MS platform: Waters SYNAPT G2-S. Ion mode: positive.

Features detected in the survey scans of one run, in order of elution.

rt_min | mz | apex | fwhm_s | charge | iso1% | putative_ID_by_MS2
9.03 | 577.373 | 4.5e4 | 13 | - | - |
9.03 | 767.493 | 2.7e4 | 16 | 2 | 82 |
9.03 | 765.014 | 1.3e4 | 25 | - | - |
9.03 | 680.421 | 1.3e4 | 27 | - | - |
9.03 | 574.894 | 1.2e4 | 25 | - | - |
9.03 | 675.421 | 4.2e3 | 39 | - | - |
9.03 | 778.518 | 4.2e3 | 35 | - | - |
9.09 | 650.419 | 5.8e4 | 18 | - | - |
9.09 | 723.466 | 3.5e4 | 13 | 2 | 72 |
9.09 | 745.479 | 3.2e4 | 18 | 1 | 45 |
9.09 | 637.393 | 1.2e4 | 21 | - | - |
9.09 | 556.363 | 1.0e4 | 21 | - | - |
9.09 | 631.394 | 6.3e3 | 13 | - | - |
9.09 | 838.562 | 5.2e3 | 25 | - | - |
9.09 | 646.405 | 4.4e3 | 43 | - | - |
9.09 | 629.743 | 3.2e3 | 25 | - | - |
9.15 | 815.512 | 5.4e4 | 13 | - | - |
9.15 | 628.406 | 4.7e4 | 13 | 2 | 73 |
9.15 | 701.454 | 3.7e4 | 13 | - | - |
9.15 | 698.974 | 1.5e4 | 25 | 2 | 80 |
9.15 | 796.513 | 1.4e4 | 18 | 2 | 89 |
9.15 | 720.987 | 1.4e4 | 26 | 2 | 82 |
9.15 | 818.526 | 1.3e4 | 16 | - | - |
9.15 | 709.441 | 1.1e4 | 16 | - | - |
9.15 | 817.520 | 7.8e3 | 18 | - | - |
9.15 | 841.544 | 5.0e3 | 57 | - | - |
9.24 | 639.406 | 1.4e6 | 14 | 1 | 34 |
9.24 | 728.462 | 3.2e5 | 21 | - | - |
9.24 | 771.485 | 2.2e5 | 18 | 1 | 40 |
9.24 | 722.503 | 2.2e5 | 18 | - | - |
9.24 | 766.529 | 5.2e4 | 18 | - | - |
9.24 | 662.452 | 3.1e4 | 30 | - | - |
9.24 | 679.440 | 2.7e4 | 14 | - | - |
9.24 | 706.475 | 1.2e4 | 25 | - | - |
9.24 | 677.463 | 8.4e3 | 27 | - | - |
9.24 | 772.019 | 7.0e3 | 34 | - | - |
9.24 | 103.076 | 2.3e3 | 55 | - | - |
9.30 | 551.354 | 1.4e6 | 18 | 1 | 28 |
9.30 | 463.302 | 1.0e6 | 13 | - | - |
9.30 | 595.381 | 6.3e5 | 14 | 1 | 29 |
9.30 | 574.430 | 2.8e5 | 18 | - | - |
9.30 | 567.328 | 2.5e5 | 18 | - | - |
9.30 | 611.354 | 1.8e5 | 14 | - | - |
9.30 | 523.302 | 1.6e5 | 25 | - | - |
9.30 | 590.425 | 1.5e5 | 14 | - | - |
9.30 | 618.456 | 1.2e5 | 14 | - | - |
9.30 | 657.426 | 2.6e4 | 13 | - | - |
9.30 | 730.472 | 2.1e4 | 18 | - | - |
9.30 | 752.486 | 1.7e4 | 21 | 2 | 74 |
9.30 | 133.086 | 1.3e4 | 18 | - | - |
9.30 | 825.530 | 9.2e3 | 34 | - | - |
9.30 | 177.112 | 7.5e3 | 21 | - | - |
9.30 | 829.545 | 4.1e3 | 65 | - | - |
9.39 | 782.568 | 3.6e5 | 46 | 1 | 45 |
9.39 | 808.582 | 7.2e4 | 55 | 1 | 45 |
9.39 | 786.599 | 4.2e4 | 52 | 1 | 46 | C44H85NO8P+
9.39 | 741.474 | 3.8e4 | 14 | - | - |
9.39 | 708.458 | 2.3e4 | 23 | 2 | 67 |
9.39 | 788.613 | 2.3e4 | 52 | 1 | 49 | C44H87NO8P+
9.39 | 786.504 | 1.6e4 | 21 | 1 | 51 |
9.39 | 395.367 | 1.3e4 | 27 | 1 | 35 |
9.39 | 803.519 | 1.1e4 | 23 | - | - |
9.39 | 764.519 | 9.6e3 | 43 | - | - |
9.39 | 785.578 | 8.6e3 | 48 | - | - |
9.39 | 734.566 | 3.7e3 | 55 | - | - |
9.39 | 791.534 | 3.7e3 | 48 | - | - |
9.39 | 701.558 | 3.5e3 | 25 | - | - |
9.39 | 813.619 | 3.4e3 | 55 | - | - |
9.45 | 697.448 | 3.6e4 | 27 | 1 | 43 |
9.45 | 686.445 | 2.2e4 | 27 | 1 | 35 |
9.45 | 781.506 | 1.4e4 | 18 | 1 | 47 |
9.45 | 683.970 | 8.1e3 | 23 | - | - |
9.45 | 809.649 | 5.2e3 | 30 | - | - |
9.45 | 704.449 | 5.1e3 | 25 | - | - |
9.45 | 733.463 | 4.7e3 | 43 | - | - |
9.45 | 735.466 | 4.5e3 | 43 | - | - |
9.45 | 801.531 | 4.5e3 | 25 | - | - |
9.45 | 844.526 | 4.4e3 | 51 | - | - |
9.45 | 756.551 | 4.2e3 | 57 | - | - |
9.45 | 747.471 | 4.1e3 | 56 | - | - |
9.45 | 756.478 | 4.0e3 | 25 | - | - |
9.45 | 790.536 | 3.9e3 | 39 | - | - |
9.45 | 768.550 | 3.7e3 | 39 | - | - |
9.45 | 778.573 | 3.7e3 | 53 | - | - |
9.45 | 808.501 | 3.5e3 | 34 | - | - |
9.45 | 776.554 | 3.0e3 | 35 | - | - |
9.45 | 191.128 | 2.8e3 | 78 | - | - |
9.53 | 524.370 | 4.5e6 | 16 | 1 | 29 | LPC 18:0, C26H54NO7P [M+H]+
9.53 | 546.351 | 6.5e5 | 16 | 1 | 25 |
9.53 | 184.073 | 4.2e4 | 21 | - | - |
9.53 | 521.343 | 3.7e4 | 13 | - | - |
9.53 | 482.323 | 3.2e4 | 16 | - | - |
9.53 | 813.682 | 2.0e4 | 57 | 1 | 57 |
9.53 | 787.667 | 1.3e4 | 48 | 1 | 52 |
9.53 | 737.479 | 1.3e4 | 25 | - | - |
9.53 | 815.696 | 1.0e4 | 60 | 1 | 50 |
9.53 | 810.522 | 9.8e3 | 30 | - | - |
9.53 | 814.522 | 8.4e3 | 39 | - | - |
9.53 | 832.540 | 7.6e3 | 18 | - | - |
9.53 | 840.533 | 6.7e3 | 25 | - | - |
